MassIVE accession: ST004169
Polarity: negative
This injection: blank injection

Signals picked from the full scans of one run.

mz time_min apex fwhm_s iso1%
90.026 0.18 1.1e5 8 -
172.014 0.18 9.1e4 8 -
119.033 0.22 1.4e5 65 -
251.050 0.22 1.2e5 31 -
169.998 0.22 1.0e5 18 -
296.043 0.25 7.3e4 14 -
183.003 0.28 1.0e5 22 -
211.036 0.32 1.3e5 57 -
245.020 0.32 1.1e5 23 -
192.030 0.32 9.1e4 17 -
236.031 0.35 1.3e5 25 -
177.988 0.39 8.8e4 14 -
172.956 0.39 8.3e4 12 -
167.008 0.42 1.5e5 15 -
157.964 0.42 1.4e5 35 -
331.031 0.42 8.7e4 20 -
212.009 0.45 1.4e5 79 -
161.017 0.45 1.2e5 8 -
260.042 0.45 1.1e5 51 -
127.075 0.48 1.3e5 35 -
368.035 0.48 1.3e5 15 -
253.216 0.51 1.3e5 26 -
235.009 0.51 1.0e5 25 -
317.052 0.51 9.3e4 22 -
297.152 0.51 7.8e4 15 -
262.047 0.58 9.6e4 29 -
125.006 0.64 1.5e5 40 -
192.003 0.64 1.1e5 20 -
155.992 0.64 1.0e5 24 -
211.008 0.64 9.9e4 14 -
102.063 0.67 1.4e5 19 -
92.024 0.67 1.3e5 53 -
144.974 0.67 1.1e5 73 -
177.012 0.67 8.5e4 10 -
90.008 0.71 1.5e5 75 -
257.238 0.71 1.3e5 67 -
152.011 0.71 1.1e5 37 -
238.046 0.71 9.4e4 31 -
202.991 0.71 7.7e4 20 -
114.054 0.74 1.3e5 97 -
